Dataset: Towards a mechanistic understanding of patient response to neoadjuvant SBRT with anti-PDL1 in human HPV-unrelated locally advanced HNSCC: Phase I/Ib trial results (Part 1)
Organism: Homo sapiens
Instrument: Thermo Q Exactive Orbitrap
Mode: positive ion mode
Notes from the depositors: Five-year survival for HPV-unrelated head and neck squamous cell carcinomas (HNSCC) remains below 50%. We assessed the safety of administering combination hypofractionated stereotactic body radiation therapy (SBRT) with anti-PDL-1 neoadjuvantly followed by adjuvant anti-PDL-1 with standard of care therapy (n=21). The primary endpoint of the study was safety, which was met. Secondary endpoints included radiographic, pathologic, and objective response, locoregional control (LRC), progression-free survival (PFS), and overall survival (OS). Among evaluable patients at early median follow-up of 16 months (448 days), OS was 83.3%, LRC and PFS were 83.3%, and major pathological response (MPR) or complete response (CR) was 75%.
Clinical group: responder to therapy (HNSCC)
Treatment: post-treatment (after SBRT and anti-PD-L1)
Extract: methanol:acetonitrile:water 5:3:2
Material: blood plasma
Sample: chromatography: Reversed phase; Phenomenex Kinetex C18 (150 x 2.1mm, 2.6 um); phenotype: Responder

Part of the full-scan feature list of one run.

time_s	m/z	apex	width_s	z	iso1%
113	216.159	4.0e4	3	-	-
113	497.051	1.5e5	3	-	-
113	111.056	7.6e4	7	-	-
113	101.060	5.3e4	9	-	-
113	190.071	2.4e5	9	-	-
113	223.988	2.2e5	10	-	-
113	582.207	2.1e5	6	1	56
113	69.046	2.0e5	8	-	-
113	568.340	1.9e5	6	1	50
113	656.225	1.4e5	7	1	55
113	127.112	1.2e5	6	-	-
113	508.189	1.1e5	5	1	44
113	480.157	1.0e5	8	-	-
113	499.048	1.0e5	2	-	-
113	537.149	9.8e4	6	-	-
113	255.069	9.7e4	2	-	-
113	302.232	9.6e4	3	-	-
113	149.045	9.5e4	5	-	-
113	264.090	8.8e4	6	-	-
113	264.180	8.7e4	7	-	-
113	199.180	8.5e4	8	-	-
113	130.159	7.9e4	10	-	-
113	265.204	7.8e4	5	-	-
113	131.053	7.6e4	9	-	-
113	167.107	7.6e4	6	-	-
113	137.065	7.5e4	8	-	-
113	303.071	7.2e4	2	-	-
113	72.045	6.9e4	8	-	-
113	194.081	6.7e4	3	-	-
113	174.149	6.5e4	7	-	-
113	113.035	6.0e4	9	-	-
113	454.293	6.0e4	4	-	-
113	127.076	5.9e4	8	-	-
113	183.138	5.8e4	9	-	-
113	209.117	5.7e4	3	-	-
113	73.048	5.4e4	2	-	-
113	185.117	5.3e4	5	-	-
113	194.154	5.0e4	3	-	-
113	168.077	4.7e4	9	-	-
113	212.201	4.5e4	5	-	-
113	684.202	4.2e4	4	-	-
113	128.062	3.7e4	4	-	-
113	112.040	3.6e4	5	-	-
114	176.071	2.1e5	3	-	-
114	199.169	1.4e5	4	-	-
114	556.173	1.3e5	10	1	37
114	107.071	1.3e5	3	-	-
114	85.085	1.2e5	10	-	-
114	171.076	1.1e5	13	-	-
114	130.065	1.1e5	3	-	-
114	223.169	1.0e5	4	-	-
114	332.206	1.0e5	8	-	-
114	508.376	1.0e5	7	-	-
114	128.107	1.0e5	6	-	-
114	98.080	8.9e4	7	-	-
114	519.139	8.4e4	8	-	-
114	116.053	8.0e4	8	-	-
114	464.131	7.9e4	9	-	-
114	446.120	6.6e4	9	-	-
114	309.227	6.6e4	3	-	-
114	100.040	6.3e4	10	-	-
114	298.082	5.9e4	8	-	-
114	98.061	5.7e4	6	-	-
114	230.175	5.3e4	3	-	-
114	111.081	4.9e4	8	-	-
114	207.174	4.8e4	2	-	-
114	322.078	4.6e4	7	-	-
114	181.122	4.6e4	9	-	-
114	330.227	4.6e4	3	-	-
114	170.081	4.5e4	3	-	-
114	190.050	3.9e4	3	-	-
114	380.256	1.5e5	7	-	-
114	83.041	1.4e5	4	-	-
114	111.520	9.1e4	7	-	-
114	283.263	8.7e4	10	-	-
114	585.271	7.1e4	2	-	-
114	219.174	5.2e4	2	-	-
114	139.988	4.6e4	4	-	-
114	144.138	4.2e4	10	-	-
114	299.258	3.9e4	8	-	-
114	358.259	3.7e4	1	-	-
114	156.066	3.5e4	3	-	-
114	131.534	1.6e5	3	-	-
114	83.486	1.3e5	8	-	-
114	82.639	1.3e5	2	-	-
114	85.068	1.1e5	4	-	-
114	240.180	9.0e4	8	-	-
114	112.018	8.2e4	9	-	-
114	178.086	6.4e4	3	-	-
114	118.123	6.2e4	8	-	-
114	269.211	6.1e4	9	-	-
114	504.308	5.8e4	5	-	-
114	279.033	5.8e4	2	-	-
114	88.113	5.7e4	11	-	-
114	111.092	5.5e4	8	-	-
114	146.118	5.5e4	5	-	-
114	292.065	5.4e4	2	-	-
114	191.071	5.0e4	2	-	-
114	158.154	4.6e4	9	-	-
114	115.077	4.4e4	2	-	-
115	142.123	1.2e5	4	-	-
115	82.066	8.0e4	9	-	-
115	593.157	6.5e4	7	-	-
115	197.154	5.8e4	8	-	-
115	139.112	5.4e4	8	-	-
115	205.086	4.2e4	8	-	-
115	112.051	4.1e4	4	-	-
115	348.201	3.8e4	4	-	-
115	117.066	7.2e4	9	-	-
115	153.127	6.2e4	5	-	-
115	150.128	5.8e4	8	-	-
115	527.380	4.5e4	5	-	-
115	133.086	4.0e4	4	-	-
115	155.047	1.7e5	2	-	-
115	98.985	1.4e5	6	-	-
115	140.011	1.3e5	5	-	-
115	790.558	1.3e5	9	-	-
115	89.060	1.1e5	5	-	-
115	95.061	8.7e4	11	-	-
115	211.169	8.5e4	5	-	-
115	814.687	8.2e4	8	-	-
115	215.128	7.9e4	8	-	-
115	212.164	7.6e4	4	-	-
115	363.216	7.4e4	3	-	-
115	149.060	7.1e4	4	-	-
115	478.293	7.0e4	7	-	-
115	123.117	6.2e4	8	-	-
115	465.128	5.9e4	8	-	-
115	610.183	5.7e4	7	-	-
115	787.663	5.4e4	7	-	-
115	132.531	5.1e4	8	-	-
115	777.692	5.0e4	2	-	-
115	213.185	4.7e4	7	-	-
115	746.603	4.2e4	2	-	-
115	137.096	4.0e4	4	-	-
115	179.107	4.0e4	4	-	-
115	153.066	3.8e4	8	-	-
115	209.081	3.5e4	2	-	-
115	165.127	2.9e4	3	-	-
116	81.046	1.7e5	10	-	-
116	328.248	1.3e5	3	-	-
116	812.671	7.9e4	7	-	-
116	129.128	5.6e4	2	-	-
116	130.123	4.4e4	2	-	-
116	127.016	4.1e4	3	-	-
116	190.086	6.3e4	3	-	-
116	142.086	4.7e4	3	-	-
116	566.321	4.7e4	4	-	-
116	115.076	4.7e4	8	-	-
116	281.138	4.6e4	3	-	-
116	209.117	3.5e4	4	-	-
116	196.126	3.2e4	3	-	-
116	253.227	2.8e4	2	-	-
116	134.060	3.8e4	3	-	-
117	510.356	2.0e5	8	-	-
117	480.345	2.0e5	7	1	32
117	811.668	1.8e5	7	-	-
117	785.651	1.7e5	7	1	54
117	763.594	1.7e5	6	-	-
117	813.683	1.5e5	9	-	-
117	519.325	1.4e5	5	-	-
117	499.348	1.4e5	5	-	-
117	759.634	1.2e5	6	-	-
117	382.271	1.1e5	5	-	-
117	732.553	1.1e5	8	1	53
117	570.355	1.1e5	5	-	-
117	816.573	9.3e4	2	-	-
117	717.589	7.1e4	5	-	-
117	179.143	6.3e4	8	-	-
117	340.248	5.9e4	3	-	-
117	319.154	5.9e4	3	-	-
117	731.605	5.7e4	6	-	-
117	757.621	5.6e4	6	-	-
117	673.527	5.1e4	8	-	-
117	791.561	4.9e4	8	-	-
117	87.081	4.8e4	2	-	-
117	269.201	4.7e4	2	-	-
117	841.340	4.5e4	3	-	-
117	800.578	4.2e4	2	-	-
117	770.565	4.2e4	7	-	-
117	729.589	4.1e4	8	-	-
117	170.081	3.4e4	5	-	-
117	267.186	3.3e4	2	-	-
117	372.202	2.5e5	3	-	-
117	482.361	2.1e5	6	1	28
117	468.308	9.7e4	5	-	-
117	542.323	9.5e4	6	1	37
117	226.216	8.1e4	5	-	-
117	776.607	8.0e4	8	-	-
117	508.340	7.8e4	4	-	-
117	171.138	6.5e4	8	-	-
117	725.556	6.2e4	6	-	-
117	200.165	5.8e4	4	-	-
117	774.564	5.5e4	5	-	-
117	337.164	5.2e4	3	-	-
117	166.026	4.4e4	5	-	-
117	466.316	4.1e4	3	-	-
117	731.541	3.8e4	5	-	-
117	766.573	3.8e4	5	-	-
117	772.550	3.6e4	6	-	-
117	193.122	3.3e4	5	-	-
117	650.438	3.3e4	4	-	-
117	773.553	3.1e4	4	-	-
117	299.079	3.0e4	3	-	-
117	622.408	2.7e4	3	-	-
117	809.650	2.5e4	5	-	-
117	184.986	3.3e4	5	-	-
118	744.553	7.2e4	6	1	50
118	102.075	5.2e4	6	-	-
118	813.619	3.5e4	7	-	-
118	129.046	3.2e4	3	-	-
118	253.216	2.8e4	6	-	-
118	244.191	2.4e5	3	-	-
118	393.207	1.9e5	3	-	-
118	146.980	1.8e5	10	-	-
118	689.559	1.7e5	7	1	42
118	342.264	1.6e5	4	-	-
118	83.082	1.5e5	3	-	-
118	502.292	1.3e5	7	-	-
118	757.557	1.3e5	9	-	-
118	302.215	1.2e5	2	-	-
118	125.000	1.1e5	6	-	-
118	240.232	1.1e5	5	-	-
118	255.207	9.9e4	3	-	-
118	151.112	9.5e4	3	-	-
118	352.291	8.3e4	2	-	-
118	804.551	7.9e4	9	-	-
118	480.308	7.9e4	6	-	-
118	730.538	7.8e4	8	-	-
118	301.285	7.2e4	2	-	-
118	768.553	7.0e4	10	-	-
118	133.101	6.3e4	4	-	-
118	511.359	5.9e4	8	-	-
118	373.203	5.9e4	4	-	-
118	89.069	5.1e4	5	-	-
118	85.062	4.7e4	8	-	-
118	330.264	3.8e4	4	-	-
118	251.128	3.7e4	3	-	-
118	178.991	3.1e4	3	-	-
118	268.264	3.1e4	2	-	-
118	98.061	3.0e4	2	-	-
118	229.143	2.8e4	5	-	-
118	237.872	2.7e4	4	-	-
118	207.174	2.7e4	5	-	-
118	223.096	2.1e5	4	-	-
118	105.043	1.3e5	7	-	-
118	181.086	1.3e5	4	-	-
118	83.487	1.1e5	2	-	-
118	343.267	8.1e4	3	-	-
118	185.077	7.7e4	5	-	-
118	227.201	6.9e4	4	-	-
118	534.296	4.9e4	7	-	-
118	832.583	4.8e4	5	-	-
118	143.107	4.7e4	5	-	-
118	225.185	4.4e4	4	-	-
118	183.149	3.9e4	2	-	-
118	727.573	3.6e4	3	-	-
118	257.226	3.4e4	1	-	-
118	369.351	3.0e4	2	-	-
118	100.113	3.0e4	5	-	-
118	83.076	2.6e4	2	-	-
118	128.043	2.5e4	2	-	-
119	82.638	8.0e4	5	-	-
119	478.329	6.1e4	4	-	-
119	224.068	2.9e4	7	-	-
120	156.066	1.9e4	2	-	-
120	242.284	2.4e4	2	-	-
120	778.536	2.2e4	4	-	-
120	111.092	2.2e4	2	-	-
120	169.086	2.0e4	3	-	-
120	183.102	1.6e4	2	-	-
120	750.591	9.1e4	2	-	-
120	307.029	7.5e4	2	-	-
120	82.640	6.5e4	4	-	-
120	227.164	6.0e4	4	-	-
120	502.084	4.4e4	3	-	-
120	800.615	4.1e4	2	-	-
120	163.112	4.0e4	5	-	-
120	313.237	3.5e4	4	-	-
120	241.217	2.9e4	2	-	-
120	341.251	2.7e4	3	-	-
120	572.371	2.7e4	3	-	-
120	239.164	2.6e4	3	-	-
120	181.026	2.6e4	2	-	-
120	174.149	2.6e4	2	-	-
120	817.576	2.5e4	2	-	-
120	223.169	2.5e4	4	-	-
120	798.596	2.3e4	3	-	-
120	194.526	2.1e4	2	-	-
120	391.284	1.7e4	3	-	-
121	344.279	2.0e5	2	1	22
121	230.248	1.6e5	2	1	13
121	254.248	1.1e5	3	-	-
121	810.595	1.0e5	9	-	-
121	368.279	1.0e5	3	1	22
121	526.293	9.6e4	2	1	28
121	214.180	9.1e4	4	-	-
121	342.278	8.4e4	1	-	-
121	482.324	8.2e4	2	-	-
121	277.128	8.0e4	3	-	-
121	322.186	7.6e4	3	-	-
121	454.293	7.4e4	6	1	33
121	331.248	7.4e4	3	-	-
121	295.227	6.3e4	3	-	-
121	812.615	6.2e4	2	-	-
121	500.087	5.9e4	2	-	-
121	309.025	5.5e4	2	-	-
121	796.583	5.4e4	10	-	-
121	356.279	5.3e4	2	-	-
121	197.165	5.1e4	2	-	-
121	746.603	4.8e4	7	-	-
121	203.091	4.7e4	3	-	-
121	155.143	4.3e4	2	-	-
121	321.019	4.3e4	3	-	-
121	157.050	3.9e4	2	-	-
121	344.289	3.7e4	3	-	-
121	287.058	3.4e4	2	-	-
121	190.050	3.3e4	5	-	-
121	423.288	3.1e4	2	-	-
121	290.269	3.1e4	2	-	-
121	134.060	2.8e4	4	-	-
121	767.576	2.8e4	1	-	-
121	209.117	2.8e4	5	-	-
121	775.568	2.8e4	4	-	-
121	764.597	2.7e4	2	-	-
121	83.077	2.6e4	5	-	-
121	742.536	2.6e4	5	-	-
121	352.793	2.6e4	6	-	-
121	239.128	2.6e4	4	-	-
121	650.439	2.6e4	2	-	-
121	658.224	2.4e4	2	-	-
121	458.348	2.3e4	2	-	-
121	720.586	2.2e4	2	-	-
121	833.587	2.0e4	3	-	-
121	814.628	2.0e4	5	-	-
121	119.090	2.0e4	3	-	-
121	277.201	1.9e4	2	-	-
121	185.165	1.9e4	2	-	-
121	221.154	1.7e4	3	-	-
121	163.075	3.8e4	5	-	-
121	323.016	2.8e4	2	-	-
122	83.082	6.8e4	2	-	-
122	85.068	4.8e4	1	-	-
122	105.111	2.8e4	9	-	-
122	142.086	1.4e4	2	-	-
122	160.097	1.2e4	2	-	-
122	83.078	9.3e3	3	-	-
122	136.022	2.1e4	4	-	-
122	773.553	1.2e4	4	-	-
122	483.327	2.8e4	4	-	-
122	283.238	2.4e4	7	-	-
122	751.593	2.0e4	3	-	-
122	229.180	1.9e4	4	-	-
122	95.086	1.9e4	4	-	-
122	752.558	1.9e4	5	1	46
122	250.178	1.7e4	3	-	-
122	358.295	1.6e4	3	-	-
122	771.571	1.5e4	3	-	-
122	185.154	1.5e4	3	-	-
122	241.074	1.3e4	2	-	-
122	342.780	1.1e4	5	-	-
123	273.254	3.1e4	3	-	-
123	233.111	3.1e4	4	-	-
123	370.295	1.2e5	4	1	22
123	269.259	1.1e5	4	1	20
123	191.164	5.3e4	3	-	-
123	109.065	5.0e4	2	-	-
123	177.164	3.6e4	3	-	-
123	195.174	3.2e4	4	-	-
123	90.977	3.0e4	6	-	-
123	452.277	2.1e4	4	-	-
123	215.164	1.7e4	3	-	-
123	432.311	1.5e4	3	-	-
123	87.045	1.5e4	4	-	-
123	167.056	1.5e4	2	-	-
123	240.196	1.1e4	2	-	-
123	225.148	1.0e4	3	-	-
123	838.630	9.2e3	2	-	-
123	135.003	8.3e3	4	-	-
124	526.264	1.1e4	3	-	-
124	233.078	1.2e4	6	-	-
124	136.112	1.2e4	7	-	-
124	357.279	1.1e4	3	-	-
124	145.986	9.7e3	5	-	-
124	750.543	8.7e3	4	-	-
124	788.671	8.0e3	3	-	-
124	279.093	1.4e5	4	1	23
124	268.263	5.3e4	5	1	15
124	251.128	5.2e4	3	-	-
124	217.105	3.7e4	7	-	-
124	302.305	2.8e4	3	-	-
124	192.138	2.6e4	4	-	-
124	796.524	1.6e4	3	-	-
124	330.246	1.4e4	3	-	-
124	836.613	1.4e4	4	-	-
124	463.232	1.4e4	3	-	-
124	703.214	1.2e4	3	-	-
124	480.309	1.2e4	2	-	-
124	766.537	1.1e4	4	-	-
124	272.128	1.0e4	3	-	-
